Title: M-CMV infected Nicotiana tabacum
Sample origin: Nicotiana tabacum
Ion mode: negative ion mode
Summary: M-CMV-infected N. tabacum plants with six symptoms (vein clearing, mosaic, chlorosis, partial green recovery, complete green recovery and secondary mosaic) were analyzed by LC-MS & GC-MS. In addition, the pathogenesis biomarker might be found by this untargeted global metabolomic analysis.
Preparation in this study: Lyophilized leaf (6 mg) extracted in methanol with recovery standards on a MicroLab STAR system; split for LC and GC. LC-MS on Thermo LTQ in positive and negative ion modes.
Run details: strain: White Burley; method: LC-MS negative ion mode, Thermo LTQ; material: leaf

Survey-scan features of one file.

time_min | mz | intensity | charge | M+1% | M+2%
5.82 | 100.1 | 1.4e3 | - | - | -
5.82 | 549.6 | 1.2e3 | - | - | -
5.82 | 606.0 | 8.7e2 | - | - | -
5.82 | 959.5 | 5.0e3 | 1 | 29 | -
5.82 | 688.8 | 3.5e3 | - | - | -
5.82 | 860.7 | 3.3e3 | - | - | -
5.82 | 741.6 | 2.8e3 | - | - | -
5.82 | 343.4 | 2.4e3 | - | - | -
5.82 | 294.3 | 1.9e3 | - | - | -
5.82 | 849.6 | 1.6e3 | - | - | -
5.82 | 587.4 | 1.5e3 | - | - | -
5.82 | 771.2 | 1.5e3 | - | - | -
5.82 | 438.6 | 1.2e3 | - | - | -
5.82 | 944.4 | 1.2e3 | - | - | -
5.82 | 563.7 | 1.2e3 | - | - | -
5.82 | 893.0 | 1.1e3 | - | - | -
5.82 | 453.6 | 1.0e3 | - | - | -
5.82 | 966.4 | 1.0e3 | - | - | -
5.82 | 551.5 | 8.1e2 | - | - | -
5.83 | 749.6 | 4.7e3 | - | - | -
5.83 | 780.6 | 3.2e3 | - | - | -
5.83 | 808.4 | 2.6e3 | - | - | -
5.83 | 734.7 | 2.6e3 | - | - | -
5.83 | 523.7 | 1.6e3 | - | - | -
5.83 | 693.5 | 1.2e3 | - | - | -
5.83 | 465.7 | 1.1e3 | - | - | -
5.84 | 727.6 | 2.2e3 | - | - | -
5.84 | 961.6 | 1.8e3 | - | - | -
5.84 | 352.8 | 1.7e3 | - | - | -
5.84 | 921.3 | 1.3e3 | - | - | -
5.84 | 769.7 | 1.1e3 | - | - | -
5.85 | 419.6 | 4.0e3 | - | - | -
5.85 | 704.5 | 3.5e3 | 1 | 69 | -
5.85 | 428.3 | 3.3e3 | - | - | -
5.85 | 641.1 | 3.2e3 | - | - | -
5.85 | 116.1 | 1.5e3 | - | - | -
5.85 | 943.2 | 1.4e3 | - | - | -
5.85 | 977.6 | 1.3e3 | - | - | -
5.85 | 496.5 | 9.2e2 | - | - | -
5.85 | 802.9 | 4.9e3 | - | - | -
5.85 | 397.5 | 4.5e3 | - | - | -
5.85 | 803.8 | 4.3e3 | - | - | -
5.85 | 804.6 | 3.6e3 | - | - | -
5.85 | 431.3 | 3.3e3 | - | - | -
5.85 | 393.4 | 3.1e3 | - | - | -
5.85 | 877.7 | 2.7e3 | 1 | 68 | -
5.85 | 808.9 | 2.5e3 | - | - | -
5.85 | 94.0 | 2.3e3 | - | - | -
5.85 | 687.8 | 2.2e3 | - | - | -
5.85 | 474.7 | 1.9e3 | - | - | -
5.85 | 392.5 | 1.7e3 | - | - | -
5.85 | 507.8 | 1.3e3 | - | - | -
5.85 | 891.3 | 1.2e3 | - | - | -
5.85 | 988.7 | 1.2e3 | - | - | -
5.85 | 132.2 | 9.5e2 | - | - | -
5.86 | 433.5 | 4.6e3 | - | - | -
5.86 | 917.8 | 4.4e3 | - | - | -
5.86 | 805.2 | 3.6e3 | - | - | -
5.86 | 339.5 | 3.5e3 | - | - | -
5.86 | 354.4 | 3.3e3 | - | - | -
5.86 | 109.0 | 3.1e3 | - | - | -
5.86 | 767.0 | 3.0e3 | - | - | -
5.86 | 152.1 | 2.6e3 | - | - | -
5.86 | 369.4 | 2.5e3 | - | - | -
5.86 | 781.5 | 2.2e3 | - | - | -
5.86 | 485.4 | 1.9e3 | - | - | -
5.86 | 848.7 | 1.9e3 | - | - | -
5.86 | 955.4 | 1.6e3 | - | - | -
5.86 | 386.1 | 1.5e3 | - | - | -
5.86 | 911.9 | 1.5e3 | - | - | -
5.86 | 682.6 | 1.5e3 | - | - | -
5.86 | 707.7 | 1.4e3 | - | - | -
5.86 | 225.2 | 1.4e3 | - | - | -
5.86 | 489.6 | 9.9e2 | - | - | -
5.86 | 929.9 | 9.8e2 | - | - | -
5.87 | 703.9 | 4.6e3 | 1 | 44 | -
5.87 | 334.5 | 4.1e3 | 1 | 34 | -
5.87 | 922.6 | 3.9e3 | - | - | -
5.87 | 865.5 | 2.4e3 | 1 | 76 | -
5.87 | 888.1 | 2.3e3 | - | - | -
5.87 | 783.6 | 2.3e3 | - | - | -
5.87 | 535.5 | 2.2e3 | - | - | -
5.87 | 326.6 | 2.1e3 | - | - | -
5.87 | 676.7 | 1.9e3 | 1 | 66 | -
5.87 | 755.4 | 1.9e3 | - | - | -
5.87 | 298.5 | 1.8e3 | - | - | -
5.87 | 114.0 | 1.5e3 | - | - | -
5.87 | 651.7 | 1.4e3 | - | - | -
5.87 | 193.2 | 1.4e3 | - | - | -
5.87 | 961.2 | 1.3e3 | - | - | -
5.87 | 201.2 | 1.2e3 | - | - | -
5.87 | 828.1 | 7.1e2 | - | - | -
5.88 | 389.2 | 4.8e3 | - | - | -
5.88 | 372.9 | 4.7e3 | - | - | -
5.88 | 668.8 | 2.6e3 | - | - | -
5.88 | 861.6 | 2.1e3 | - | - | -
5.88 | 692.6 | 1.8e3 | - | - | -
5.88 | 829.7 | 1.7e3 | - | - | -
5.88 | 828.9 | 1.6e3 | - | - | -
5.88 | 585.8 | 1.3e3 | - | - | -
5.88 | 902.7 | 1.1e3 | - | - | -
5.88 | 850.6 | 1.1e3 | - | - | -
5.88 | 313.4 | 1.0e3 | - | - | -
5.88 | 291.4 | 9.8e2 | - | - | -
5.88 | 387.8 | 9.6e2 | - | - | -
5.88 | 355.4 | 4.8e3 | - | - | -
5.88 | 688.7 | 2.7e3 | - | - | -
5.88 | 708.9 | 2.4e3 | - | - | -
5.88 | 971.6 | 2.2e3 | 1 | 56 | -
5.88 | 782.6 | 2.1e3 | - | - | -
5.88 | 809.7 | 1.9e3 | - | - | -
5.88 | 493.6 | 1.6e3 | - | - | -
5.88 | 127.1 | 1.5e3 | - | - | -
5.88 | 739.7 | 1.1e3 | - | - | -
5.88 | 198.2 | 1.1e3 | - | - | -
5.88 | 211.2 | 1.1e3 | - | - | -
5.89 | 876.7 | 4.6e3 | - | - | -
5.89 | 735.7 | 3.1e3 | - | - | -
5.89 | 710.6 | 2.6e3 | - | - | -
5.89 | 94.9 | 2.4e3 | - | - | -
5.89 | 968.8 | 2.4e3 | - | - | -
5.89 | 770.6 | 2.3e3 | - | - | -
5.89 | 477.6 | 2.3e3 | - | - | -
5.89 | 842.4 | 1.6e3 | - | - | -
5.89 | 188.2 | 1.6e3 | - | - | -
5.89 | 596.5 | 1.5e3 | - | - | -
5.89 | 983.3 | 1.4e3 | - | - | -
5.89 | 222.3 | 1.2e3 | - | - | -
5.89 | 487.6 | 9.7e2 | - | - | -
5.89 | 506.5 | 9.3e2 | - | - | -
5.89 | 785.6 | 8.3e2 | - | - | -
5.90 | 767.5 | 2.9e3 | - | - | -
5.90 | 771.6 | 2.4e3 | - | - | -
5.90 | 665.6 | 2.2e3 | - | - | -
5.90 | 223.2 | 2.1e3 | - | - | -
5.90 | 801.3 | 2.0e3 | - | - | -
5.90 | 604.7 | 2.0e3 | 1 | 62 | -
5.90 | 943.0 | 2.0e3 | - | - | -
5.90 | 827.6 | 1.8e3 | - | - | -
5.90 | 521.7 | 1.6e3 | - | - | -
5.90 | 214.3 | 1.3e3 | - | - | -
5.90 | 321.4 | 1.2e3 | - | - | -
5.90 | 376.4 | 1.0e3 | - | - | -
5.90 | 207.2 | 9.1e2 | - | - | -
5.91 | 873.0 | 4.6e3 | - | - | -
5.91 | 383.5 | 4.5e3 | - | - | -
5.91 | 970.5 | 2.6e3 | - | - | -
5.91 | 528.6 | 1.6e3 | - | - | -
5.91 | 973.3 | 1.5e3 | - | - | -
5.91 | 726.9 | 1.3e3 | - | - | -
5.91 | 365.5 | 1.1e3 | - | - | -
5.91 | 583.5 | 1.0e3 | - | - | -
5.91 | 969.6 | 2.5e3 | - | - | -
5.91 | 945.1 | 2.0e3 | - | - | -
5.91 | 270.4 | 1.9e3 | - | - | -
5.91 | 611.0 | 1.8e3 | - | - | -
5.91 | 828.7 | 1.7e3 | - | - | -
5.91 | 766.5 | 1.3e3 | - | - | -
5.91 | 858.5 | 1.1e3 | - | - | -
5.91 | 806.4 | 8.9e2 | - | - | -
5.91 | 871.8 | 8.6e2 | - | - | -
5.92 | 555.6 | 3.9e3 | - | - | -
5.92 | 144.4 | 2.8e3 | - | - | -
5.92 | 754.5 | 2.8e3 | - | - | -
5.92 | 861.7 | 2.0e3 | - | - | -
5.92 | 903.7 | 1.7e3 | - | - | -
5.92 | 689.7 | 1.7e3 | - | - | -
5.92 | 935.9 | 1.6e3 | - | - | -
5.92 | 657.7 | 1.6e3 | - | - | -
5.92 | 822.9 | 1.4e3 | - | - | -
5.92 | 249.3 | 1.3e3 | - | - | -
5.92 | 931.9 | 1.3e3 | - | - | -
5.92 | 538.6 | 1.3e3 | - | - | -
5.92 | 141.1 | 1.2e3 | - | - | -
5.92 | 130.1 | 1.1e3 | - | - | -
5.92 | 503.7 | 8.1e2 | - | - | -
5.93 | 952.8 | 1.5e3 | - | - | -
5.93 | 338.7 | 1.4e3 | - | - | -
5.93 | 443.3 | 1.4e3 | - | - | -
5.93 | 810.7 | 1.4e3 | - | - | -
5.93 | 189.1 | 1.4e3 | - | - | -
5.93 | 920.5 | 1.2e3 | - | - | -
5.93 | 264.3 | 1.1e3 | - | - | -
5.93 | 554.6 | 1.1e3 | - | - | -
5.93 | 372.3 | 1.0e3 | - | - | -
5.94 | 437.5 | 4.2e3 | 1 | 35 | -
5.94 | 899.5 | 2.3e3 | - | - | -
5.94 | 146.1 | 2.2e3 | - | - | -
5.94 | 415.2 | 2.1e3 | - | - | -
5.94 | 388.6 | 1.9e3 | - | - | -
5.94 | 228.4 | 1.8e3 | - | - | -
5.94 | 485.6 | 1.6e3 | - | - | -
5.94 | 687.8 | 1.6e3 | - | - | -
5.94 | 250.3 | 1.5e3 | - | - | -
5.94 | 449.5 | 1.5e3 | - | - | -
5.94 | 714.6 | 1.4e3 | - | - | -
5.94 | 505.5 | 1.3e3 | - | - | -
5.94 | 676.9 | 1.3e3 | - | - | -
5.94 | 579.5 | 1.2e3 | - | - | -
5.94 | 625.6 | 1.0e3 | - | - | -
